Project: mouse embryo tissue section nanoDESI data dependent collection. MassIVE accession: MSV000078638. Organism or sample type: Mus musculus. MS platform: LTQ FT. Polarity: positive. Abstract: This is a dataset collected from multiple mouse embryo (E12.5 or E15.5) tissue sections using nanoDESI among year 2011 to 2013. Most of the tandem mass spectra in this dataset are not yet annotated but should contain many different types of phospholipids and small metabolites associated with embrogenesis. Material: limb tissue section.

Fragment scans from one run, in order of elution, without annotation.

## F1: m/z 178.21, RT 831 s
strong (>30%): 88.976 121.023 148.985 159.156
medium (5-30%): 81.024 95.040 106.990 122.087 135.079 160.166

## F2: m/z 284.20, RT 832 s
strong (>30%): 267.048
medium (5-30%): 163.958 211.090 216.232 225.041 239.264 246.731 252.114 254.137 265.136

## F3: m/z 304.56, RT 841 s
strong (>30%): 244.970 246.987 277.079
medium (5-30%): 134.079 147.918 169.972 179.957 233.073 272.251 282.286

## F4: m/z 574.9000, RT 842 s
strong (>30%): 463.341 528.327
medium (5-30%): 456.012 506.204 513.384 515.517 516.247 516.992 531.473 556.915

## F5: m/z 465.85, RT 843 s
strong (>30%): 337.189 345.199 348.110 349.057 350.098 351.097 405.189 406.026 407.020 446.801

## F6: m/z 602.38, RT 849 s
strong (>30%): 477.281 542.153 543.254 544.258 556.313 557.363 583.381 584.299 585.234
medium (5-30%): 479.318

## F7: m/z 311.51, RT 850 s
strong (>30%): 200.131 293.352 294.298
medium (5-30%): 126.994 164.113 164.972 190.873 192.958 226.942 284.110

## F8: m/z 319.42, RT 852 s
strong (>30%): 121.100 145.030 155.136 167.159 192.026 206.823 259.017 261.150 276.161 302.123

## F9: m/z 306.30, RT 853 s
strong (>30%): 149.114 151.120 287.188 289.049
medium (5-30%): 94.957 218.194 259.233 262.137 271.251 277.338

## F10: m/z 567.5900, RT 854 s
strong (>30%): 377.918 449.004 451.900 465.389 506.862 507.788 508.864 517.247 525.365 549.396

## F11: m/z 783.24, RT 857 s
strong (>30%): 723.460 724.468
medium (5-30%): 599.480 600.642
weak (<5%): 577.609 659.640 741.514

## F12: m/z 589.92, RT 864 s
strong (>30%): 531.113 543.373 570.699 571.598
medium (5-30%): 307.256 471.243 473.054 529.940 544.411 557.583

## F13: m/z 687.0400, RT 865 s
strong (>30%): 627.301 628.336
medium (5-30%): 403.471 503.448 626.340 643.534 667.648 668.643 669.548
weak (<5%): 375.232

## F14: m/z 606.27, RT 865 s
strong (>30%): 293.310 321.210 437.363 545.333 547.392 562.290 563.296 573.559 575.994 587.487

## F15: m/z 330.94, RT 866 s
strong (>30%): 148.027 206.027
medium (5-30%): 204.961 207.142 261.081
weak (<5%): 132.049 149.116 159.894 217.825 259.169

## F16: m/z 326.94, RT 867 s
strong (>30%): 214.021 280.039 283.160 283.901 286.030 294.225 297.266 298.187 308.358 309.149

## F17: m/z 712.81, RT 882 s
strong (>30%): 423.382 430.389 653.305 675.673
medium (5-30%): 207.984 409.441 588.147 641.712 655.540 658.389

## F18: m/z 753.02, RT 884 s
strong (>30%): 637.100 659.868 693.716 720.305 739.918 744.952
medium (5-30%): 428.420 631.716 709.615 738.955

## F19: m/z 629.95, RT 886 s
strong (>30%): 505.436 569.222 610.750
medium (5-30%): 341.278 506.487 547.986 570.386 571.294 583.371 611.755

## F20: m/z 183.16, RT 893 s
strong (>30%): 105.035 155.055 165.169
medium (5-30%): 95.049 108.976 123.114 126.916 137.015 137.981 147.141

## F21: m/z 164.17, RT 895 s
strong (>30%): 105.010 106.974 121.081 145.012 147.117
medium (5-30%): 88.995 117.064 135.094 136.159 146.000

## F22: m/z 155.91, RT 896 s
strong (>30%): 109.050 137.061
medium (5-30%): 93.018 95.058 96.877 111.142 113.119 119.103 127.038 138.057

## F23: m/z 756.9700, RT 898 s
strong (>30%): 696.635 697.503 698.441
medium (5-30%): 572.722 573.506 574.571 631.577 633.519
weak (<5%): 632.505 739.307

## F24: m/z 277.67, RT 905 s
strong (>30%): 164.904 180.998 201.151
medium (5-30%): 160.127 205.918 219.023 233.176 245.308 259.317 264.066

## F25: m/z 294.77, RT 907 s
strong (>30%): 175.950 215.176 219.962 248.135 262.164 266.166 277.051
medium (5-30%): 237.266 238.160 276.194

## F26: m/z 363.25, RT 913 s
strong (>30%): 214.035 261.183 275.082 305.194 317.244 334.167
medium (5-30%): 215.080 319.377 331.273 345.326

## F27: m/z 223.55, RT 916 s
strong (>30%): 176.982 207.092
medium (5-30%): 205.085
weak (<5%): 139.060 148.968 178.075 187.132 195.030 208.099 209.152

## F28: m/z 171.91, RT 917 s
strong (>30%): 137.096 153.027 155.146
medium (5-30%): 96.925 111.109 118.995 125.072 135.105
weak (<5%): 83.032 109.139

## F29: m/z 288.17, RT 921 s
strong (>30%): 175.079 225.026 269.159 270.153 271.197
medium (5-30%): 119.020 199.112 200.154 224.064 242.076

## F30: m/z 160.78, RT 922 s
strong (>30%): 114.977 129.078 132.912 143.034
medium (5-30%): 105.064 117.108 118.996 142.063
weak (<5%): 113.999 144.026

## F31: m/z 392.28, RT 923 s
strong (>30%): 149.018 166.915 260.784 279.078
medium (5-30%): 150.038 261.913 280.184
weak (<5%): 168.037 357.431 375.195

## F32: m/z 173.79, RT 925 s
strong (>30%): 155.107 156.085 157.116
medium (5-30%): 94.930 112.939 131.138 137.141 138.120 141.118 145.177

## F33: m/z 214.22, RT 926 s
strong (>30%): 158.032 177.196 195.214 197.087
medium (5-30%): 95.049 111.117 137.172 141.022 168.155 196.158

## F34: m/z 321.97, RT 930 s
strong (>30%): 303.237 305.237
medium (5-30%): 149.980 190.874 191.773 210.972 277.255 285.180 287.210 292.740

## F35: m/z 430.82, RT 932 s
strong (>30%): 342.126 402.231 413.475
medium (5-30%): 305.226 318.996 343.276 397.414 403.246 412.445 414.952

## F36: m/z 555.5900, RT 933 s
strong (>30%): 527.184
medium (5-30%): 305.132 430.254 431.339 451.311 497.310 528.263 537.342
weak (<5%): 465.421 483.313

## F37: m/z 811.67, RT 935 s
strong (>30%): 751.358 752.454 753.498
medium (5-30%): 528.367 627.611 628.564
weak (<5%): 463.314 629.715 687.632 769.632

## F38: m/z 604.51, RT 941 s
strong (>30%): 479.366 529.116 529.889 544.438 545.522 557.432 575.338 585.477
medium (5-30%): 499.396 531.312

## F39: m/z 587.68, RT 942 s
strong (>30%): 293.295 527.438 528.685 529.592 540.404 543.219 569.295
medium (5-30%): 463.416 525.135 530.467

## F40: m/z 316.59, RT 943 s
strong (>30%): 176.929 235.821 298.159 299.312
medium (5-30%): 139.861 171.220 202.948 212.250 260.126 288.248

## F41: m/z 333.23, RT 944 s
strong (>30%): 240.284 261.050 275.072
medium (5-30%): 136.029 147.989 183.096 241.284 288.219 291.015 305.078

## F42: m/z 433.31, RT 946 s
strong (>30%): 404.194 405.141
medium (5-30%): 151.033 305.361 328.291 359.204 361.296 375.029 376.135 403.273

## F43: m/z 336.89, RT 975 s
strong (>30%): 301.331 319.139
medium (5-30%): 119.000 121.935 149.000 150.946 181.057 224.039 231.893 280.071

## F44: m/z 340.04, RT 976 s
strong (>30%): 325.060
medium (5-30%): 189.168 211.065 303.349 323.212
weak (<5%): 129.064 169.154 276.056 305.359 307.366

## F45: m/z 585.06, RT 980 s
strong (>30%): 287.951 421.309 460.816 461.492 495.539 497.138 538.285
medium (5-30%): 474.481 526.475 567.508

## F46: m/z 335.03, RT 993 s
strong (>30%): 148.969 157.190 171.215 223.135 233.055 259.213 317.385 318.315
medium (5-30%): 126.965 247.152

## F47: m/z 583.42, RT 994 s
strong (>30%): 391.284 525.338 538.149 539.330 540.232 564.206 565.199 566.202
medium (5-30%): 458.420 459.375

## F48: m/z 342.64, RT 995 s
strong (>30%): 135.102 230.069 283.960 296.351 297.301 298.070 303.043 310.211 324.146 325.148

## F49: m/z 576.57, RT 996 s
strong (>30%): 516.189 517.239 518.207 557.548
medium (5-30%): 305.096 451.477 531.938 533.475 558.490 559.341

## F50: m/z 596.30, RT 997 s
strong (>30%): 355.379 356.203 357.261 358.368 463.425 507.470 508.556 538.492 569.395 577.317

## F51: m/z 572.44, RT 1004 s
strong (>30%): 389.137 390.163
medium (5-30%): 289.904 305.239 513.300 543.318
weak (<5%): 522.104 544.222 554.385 555.562

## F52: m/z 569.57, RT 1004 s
strong (>30%): 378.085 457.420 509.317 510.312 511.153 524.328 525.383 550.536 551.309 552.211

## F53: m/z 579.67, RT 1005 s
strong (>30%): 519.228 520.063 521.159
medium (5-30%): 261.211 467.161 496.029 534.304 535.211 560.763 561.403

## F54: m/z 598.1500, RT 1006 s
strong (>30%): 473.449 539.252 579.524
medium (5-30%): 475.493 509.474 538.270 551.383 552.449 554.442 581.376

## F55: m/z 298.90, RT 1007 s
strong (>30%): 221.075 253.235 281.171 282.285 283.074
medium (5-30%): 96.987 111.042 201.085 235.174 267.016

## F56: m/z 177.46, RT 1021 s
strong (>30%): 89.097 118.153 159.959
medium (5-30%): 106.849 135.049 143.006 147.127 149.188 150.031 159.167

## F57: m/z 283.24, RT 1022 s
strong (>30%): 186.889 250.141 255.128 264.244 265.261
medium (5-30%): 147.128 180.058 181.109 189.202 213.959

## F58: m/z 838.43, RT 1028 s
strong (>30%): 430.245 431.367
medium (5-30%): 557.578 656.737 714.745 764.896 767.755 779.222 780.514 791.468

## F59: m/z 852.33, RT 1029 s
strong (>30%): 668.419 669.809 749.889 780.681 792.518 793.292 794.437 807.398 824.367 834.527

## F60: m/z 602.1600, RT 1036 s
strong (>30%): 477.409 542.325 543.308
medium (5-30%): 305.324 419.356 478.576 532.358 574.325 584.327 585.408
